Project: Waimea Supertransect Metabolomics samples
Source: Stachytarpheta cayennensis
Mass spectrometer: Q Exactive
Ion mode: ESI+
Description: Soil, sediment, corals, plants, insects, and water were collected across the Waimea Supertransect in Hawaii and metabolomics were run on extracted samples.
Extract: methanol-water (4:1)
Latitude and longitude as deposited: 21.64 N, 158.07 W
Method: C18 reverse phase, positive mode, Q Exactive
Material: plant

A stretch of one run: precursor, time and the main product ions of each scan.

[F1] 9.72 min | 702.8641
**Very strong (above 50% of base peak)** 158.9642, 226.9517
**Strong (15-50%)** 90.9772, 362.9264
**Medium (4-15%)** 294.9382, 430.9149

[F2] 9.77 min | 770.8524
**Very strong (above 50% of base peak)** 226.9516
**Strong (15-50%)** 90.9772, 158.9642, 362.9267
**Medium (4-15%)** 294.9395, 430.9156

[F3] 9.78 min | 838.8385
**Very strong (above 50% of base peak)** 226.9516
**Strong (15-50%)** 90.9773, 158.9642, 362.9265, 430.9137
**Weak (below 4%)** 294.9376

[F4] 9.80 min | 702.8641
**Very strong (above 50% of base peak)** 226.9517
**Strong (15-50%)** 90.9772, 158.9642, 362.9265
**Weak (below 4%)** 294.9385, 430.9135

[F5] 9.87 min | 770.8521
**Very strong (above 50% of base peak)** 226.9517
**Strong (15-50%)** 90.9772, 158.9643, 362.9264
**Medium (4-15%)** 294.9391, 430.9142

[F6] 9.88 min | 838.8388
**Very strong (above 50% of base peak)** 226.9516
**Strong (15-50%)** 90.9772, 158.9642, 362.9265
**Medium (4-15%)** 294.9395, 430.9140

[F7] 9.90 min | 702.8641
**Very strong (above 50% of base peak)** 158.9642, 226.9517
**Strong (15-50%)** 90.9772, 362.9265
**Weak (below 4%)** 294.9400, 430.9159

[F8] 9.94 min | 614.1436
**Very strong (above 50% of base peak)** 91.0581, 149.0450, 167.0556, 225.0428, 299.0615, 359.0290, 415.0374, 475.0045
**Strong (15-50%)** 223.0636, 281.0517, 285.0107, 344.9771, 357.0490, 400.9844, 418.9964, 563.0754
**Medium (4-15%)** 283.0289, 297.0823, 301.0411, 341.0174, 355.0695, 493.0164

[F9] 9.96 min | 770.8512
**Very strong (above 50% of base peak)** 226.9518
**Strong (15-50%)** 90.9773, 158.9643, 362.9268
**Medium (4-15%)** 430.9146
**Weak (below 4%)** 294.9382

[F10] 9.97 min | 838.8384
**Very strong (above 50% of base peak)** 226.9517
**Strong (15-50%)** 90.9772, 158.9642, 362.9269, 430.9143
**Weak (below 4%)** 294.9392

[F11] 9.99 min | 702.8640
**Very strong (above 50% of base peak)** 226.9517
**Strong (15-50%)** 90.9773, 158.9642, 362.9266
**Weak (below 4%)** 294.9395, 430.9144

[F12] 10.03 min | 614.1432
**Very strong (above 50% of base peak)** 91.0580, 149.0451, 167.0555, 223.0637, 225.0432, 299.0622, 344.9771, 359.0287, 415.0364, 418.9954, 475.0027
**Strong (15-50%)** 281.0511, 285.0095, 297.0832, 357.0492, 400.9852, 489.0564, 563.0728
**Medium (4-15%)** 114.0740, 227.0212, 324.9881, 355.0695

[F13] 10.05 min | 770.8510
**Very strong (above 50% of base peak)** 226.9516
**Strong (15-50%)** 90.9772, 158.9642, 362.9267
**Medium (4-15%)** 430.9133
**Weak (below 4%)** 294.9390

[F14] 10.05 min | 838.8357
**Very strong (above 50% of base peak)** 226.9517
**Strong (15-50%)** 90.9772, 158.9642, 362.9263, 430.9143
**Weak (below 4%)** 294.9386

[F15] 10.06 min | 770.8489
**Very strong (above 50% of base peak)** 226.9516
**Strong (15-50%)** 90.9772, 158.9642, 362.9265
**Medium (4-15%)** 294.9384, 430.9138

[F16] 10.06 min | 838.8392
**Very strong (above 50% of base peak)** 226.9518
**Strong (15-50%)** 90.9772, 158.9643, 362.9265, 430.9143
**Weak (below 4%)** 294.9386

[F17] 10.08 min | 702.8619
**Very strong (above 50% of base peak)** 226.9517
**Strong (15-50%)** 90.9772, 158.9642, 362.9265
**Medium (4-15%)** 430.9130
**Weak (below 4%)** 294.9396

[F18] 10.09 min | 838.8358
**Very strong (above 50% of base peak)** 226.9517
**Strong (15-50%)** 90.9773, 158.9642, 362.9267, 430.9138
**Medium (4-15%)** 294.9397

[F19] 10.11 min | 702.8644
**Very strong (above 50% of base peak)** 226.9516
**Strong (15-50%)** 90.9772, 158.9642, 362.9265
**Medium (4-15%)** 294.9394, 430.9142

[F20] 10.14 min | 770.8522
**Very strong (above 50% of base peak)** 158.9643, 226.9517
**Strong (15-50%)** 90.9772, 362.9270
**Medium (4-15%)** 430.9135
**Weak (below 4%)** 294.9397

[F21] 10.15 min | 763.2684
**Very strong (above 50% of base peak)** 627.2947
**Strong (15-50%)** 142.9388
**Medium (4-15%)** 91.9525, 226.9533, 507.3446, 569.2565, 763.2715
**Weak (below 4%)** 82.9457, 89.9672, 99.8602, 102.1116, 158.9648, 218.9199, 583.2498, 695.2836

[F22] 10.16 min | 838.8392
**Very strong (above 50% of base peak)** 226.9516
**Strong (15-50%)** 90.9772, 158.9642, 362.9266, 430.9143
**Weak (below 4%)** 294.9396

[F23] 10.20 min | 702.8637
**Very strong (above 50% of base peak)** 226.9517
**Strong (15-50%)** 90.9772, 158.9642, 362.9263
**Medium (4-15%)** 294.9393
**Weak (below 4%)** 430.9154

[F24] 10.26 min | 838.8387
**Very strong (above 50% of base peak)** 226.9517
**Strong (15-50%)** 90.9772, 158.9642, 362.9264, 430.9139
**Medium (4-15%)** 294.9387

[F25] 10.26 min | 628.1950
**Very strong (above 50% of base peak)** 285.0100, 355.0698
**Strong (15-50%)** 91.0580, 142.9386, 223.0638, 225.0434, 299.0610, 359.0297, 371.1019
**Medium (4-15%)** 149.0454, 167.0559, 227.0229, 268.9775, 281.0515, 283.0302, 297.0819, 341.0186, 355.1134, 429.0892
**Weak (below 4%)** 114.0745, 141.0979, 373.7553

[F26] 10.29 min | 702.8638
**Very strong (above 50% of base peak)** 226.9516
**Strong (15-50%)** 90.9772, 158.9642, 362.9264
**Medium (4-15%)** 294.9391
**Weak (below 4%)** 430.9142

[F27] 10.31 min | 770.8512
**Very strong (above 50% of base peak)** 226.9516
**Strong (15-50%)** 90.9772, 158.9642, 362.9266
**Medium (4-15%)** 430.9140
**Weak (below 4%)** 294.9392

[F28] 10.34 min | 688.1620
**Very strong (above 50% of base peak)** 91.0580, 223.0638, 225.0429, 299.0618, 344.9766, 355.0699, 415.0370, 418.9957
**Strong (15-50%)** 149.0451, 167.0557, 285.0099, 357.0495, 359.0284, 371.1021, 400.9845, 489.0552
**Medium (4-15%)** 114.0737, 227.0220, 239.0948, 281.0520, 460.9511, 475.0044

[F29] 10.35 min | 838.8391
**Very strong (above 50% of base peak)** 226.9517
**Strong (15-50%)** 90.9772, 158.9642, 362.9261, 430.9145
**Weak (below 4%)** 294.9384

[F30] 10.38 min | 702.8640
**Very strong (above 50% of base peak)** 226.9516
**Strong (15-50%)** 90.9772, 158.9642, 362.9263
**Medium (4-15%)** 294.9393
**Weak (below 4%)** 430.9165

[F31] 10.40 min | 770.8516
**Very strong (above 50% of base peak)** 226.9517
**Strong (15-50%)** 90.9773, 158.9643, 362.9264
**Medium (4-15%)** 430.9144
**Weak (below 4%)** 294.9395

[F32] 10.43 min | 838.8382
**Very strong (above 50% of base peak)** 226.9516
**Strong (15-50%)** 90.9772, 158.9642, 362.9264, 430.9141
**Weak (below 4%)** 294.9378

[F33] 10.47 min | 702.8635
**Very strong (above 50% of base peak)** 226.9516
**Strong (15-50%)** 90.9772, 158.9642, 362.9264
**Medium (4-15%)** 294.9391, 430.9136

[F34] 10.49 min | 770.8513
**Very strong (above 50% of base peak)** 226.9517
**Strong (15-50%)** 90.9772, 158.9642, 362.9261
**Medium (4-15%)** 430.9139
**Weak (below 4%)** 294.9388

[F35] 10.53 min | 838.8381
**Very strong (above 50% of base peak)** 226.9516
**Strong (15-50%)** 90.9772, 158.9642, 362.9266, 430.9143
**Weak (below 4%)** 294.9397

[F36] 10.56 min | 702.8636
**Very strong (above 50% of base peak)** 226.9517
**Strong (15-50%)** 90.9772, 158.9642, 362.9265
**Medium (4-15%)** 430.9141
**Weak (below 4%)** 294.9391

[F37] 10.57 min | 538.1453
**Very strong (above 50% of base peak)** 223.0638, 225.0430, 299.0618
**Strong (15-50%)** 281.0511
**Medium (4-15%)** 91.0579, 149.0450, 167.0555, 227.0226, 283.0301, 297.0821, 418.9950
**Weak (below 4%)** 344.9770, 359.0285, 400.9872, 415.0366, 503.1048

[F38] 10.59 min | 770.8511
**Very strong (above 50% of base peak)** 226.9516
**Strong (15-50%)** 90.9772, 158.9642, 362.9265
**Medium (4-15%)** 294.9384, 430.9141

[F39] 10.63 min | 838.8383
**Very strong (above 50% of base peak)** 226.9517
**Strong (15-50%)** 90.9772, 158.9642, 362.9264, 430.9145
**Weak (below 4%)** 294.9388

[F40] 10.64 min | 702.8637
**Very strong (above 50% of base peak)** 226.9516
**Strong (15-50%)** 90.9772, 158.9642, 362.9264
**Medium (4-15%)** 430.9133
**Weak (below 4%)** 294.9383

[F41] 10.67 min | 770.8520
**Very strong (above 50% of base peak)** 226.9517
**Strong (15-50%)** 90.9772, 158.9642, 362.9263
**Medium (4-15%)** 430.9134
**Weak (below 4%)** 294.9404

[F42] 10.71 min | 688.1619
**Very strong (above 50% of base peak)** 91.0580, 167.0555, 299.0618, 418.9954
**Strong (15-50%)** 149.0450, 223.0638, 225.0430, 239.0950, 285.0100, 344.9764, 355.0699, 359.0286, 400.9844, 415.0372, 460.9516, 489.0561
**Medium (4-15%)** 221.0840, 281.0511, 357.0488, 402.9646, 475.0040, 549.0223

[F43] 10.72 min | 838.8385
**Very strong (above 50% of base peak)** 226.9517
**Strong (15-50%)** 90.9772, 158.9642, 362.9266, 430.9148
**Medium (4-15%)** 294.9394

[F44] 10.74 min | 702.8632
**Very strong (above 50% of base peak)** 158.9642, 226.9517
**Strong (15-50%)** 90.9772, 362.9266
**Medium (4-15%)** 430.9140
**Weak (below 4%)** 294.9384

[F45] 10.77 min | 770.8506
**Very strong (above 50% of base peak)** 226.9516
**Strong (15-50%)** 90.9772, 158.9641, 362.9263
**Medium (4-15%)** 430.9139
**Weak (below 4%)** 294.9396

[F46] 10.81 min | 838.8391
**Very strong (above 50% of base peak)** 226.9516
**Strong (15-50%)** 90.9772, 158.9643, 362.9261
**Medium (4-15%)** 294.9391, 430.9154

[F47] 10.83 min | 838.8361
**Very strong (above 50% of base peak)** 226.9516
**Strong (15-50%)** 90.9772, 158.9642, 362.9267
**Medium (4-15%)** 430.9140
**Weak (below 4%)** 294.9393, 498.9022

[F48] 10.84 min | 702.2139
**Very strong (above 50% of base peak)** 285.0098, 299.0618, 355.0701, 359.0286
**Strong (15-50%)** 91.0579, 149.0450, 167.0555, 223.0638, 225.0430, 371.1014, 429.0891
**Medium (4-15%)** 158.9642, 226.9516, 227.0223, 268.9785, 281.0508, 297.0826, 324.9868, 341.0183, 342.9976, 373.0811, 445.1204

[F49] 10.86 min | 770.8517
**Very strong (above 50% of base peak)** 226.9516
**Strong (15-50%)** 90.9773, 158.9642, 362.9263
**Medium (4-15%)** 430.9151
**Weak (below 4%)** 294.9394

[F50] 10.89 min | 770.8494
**Very strong (above 50% of base peak)** 226.9516
**Strong (15-50%)** 90.9772, 158.9642, 362.9266
**Medium (4-15%)** 430.9129
**Weak (below 4%)** 294.9391

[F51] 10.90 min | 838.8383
**Very strong (above 50% of base peak)** 226.9515
**Strong (15-50%)** 90.9772, 158.9642, 362.9263, 430.9142
**Medium (4-15%)** 294.9398

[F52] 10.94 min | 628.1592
**Very strong (above 50% of base peak)** 91.0580, 371.0652
**Strong (15-50%)** 149.0450, 167.0556, 223.0639, 225.0430, 285.0101, 297.0467, 299.0619, 355.0701, 359.0291, 418.9958, 445.0842, 475.0042
**Medium (4-15%)** 107.0528, 163.0605, 181.0713, 237.0797, 281.0509, 315.0575, 357.0504, 563.0770

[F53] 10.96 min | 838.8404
**Very strong (above 50% of base peak)** 226.9516
**Strong (15-50%)** 90.9772, 158.9642, 362.9260, 430.9140
**Weak (below 4%)** 294.9394

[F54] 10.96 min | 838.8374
**Very strong (above 50% of base peak)** 226.9516
**Strong (15-50%)** 90.9772, 158.9642, 362.9265
**Medium (4-15%)** 294.9398, 430.9146

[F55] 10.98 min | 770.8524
**Very strong (above 50% of base peak)** 226.9518
**Strong (15-50%)** 90.9773, 158.9642, 362.9268
**Medium (4-15%)** 430.9153
**Weak (below 4%)** 294.9387

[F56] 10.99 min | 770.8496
**Very strong (above 50% of base peak)** 226.9516
**Strong (15-50%)** 90.9772, 158.9642, 362.9258
**Medium (4-15%)** 430.9134
**Weak (below 4%)** 294.9398, 699.0712

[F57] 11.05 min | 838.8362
**Very strong (above 50% of base peak)** 226.9516
**Strong (15-50%)** 90.9772, 158.9639, 362.9266
**Medium (4-15%)** 294.9390, 430.9134
**Weak (below 4%)** 158.0741, 431.0013

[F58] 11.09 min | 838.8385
**Very strong (above 50% of base peak)** 226.9516
**Strong (15-50%)** 90.9771, 158.9641, 362.9266, 430.9137
**Medium (4-15%)** 294.9388
**Weak (below 4%)** 80.0843, 133.8932, 136.9793, 184.1475, 195.9186, 274.7554

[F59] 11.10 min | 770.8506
**Very strong (above 50% of base peak)** 226.9516
**Strong (15-50%)** 90.9772, 158.9642, 362.9267
**Medium (4-15%)** 430.9145
**Weak (below 4%)** 294.9396

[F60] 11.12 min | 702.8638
**Very strong (above 50% of base peak)** 158.9642, 226.9516
**Strong (15-50%)** 90.9772, 362.9265
**Medium (4-15%)** 294.9413, 430.9172

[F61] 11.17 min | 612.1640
**Very strong (above 50% of base peak)** 299.0617
**Strong (15-50%)** 223.0639, 225.0434, 281.0512, 355.0698
**Medium (4-15%)** 227.0217, 283.0295, 285.0103, 297.0819, 299.0956
**Weak (below 4%)** 91.0582, 192.0532

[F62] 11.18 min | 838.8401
**Very strong (above 50% of base peak)** 226.9516
**Strong (15-50%)** 90.9772, 158.9643, 362.9261, 430.9147
**Medium (4-15%)** 294.9394
**Weak (below 4%)** 366.9279

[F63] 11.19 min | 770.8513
**Very strong (above 50% of base peak)** 226.9517
**Strong (15-50%)** 90.9772, 158.9642, 362.9264
**Medium (4-15%)** 294.9387, 430.9146
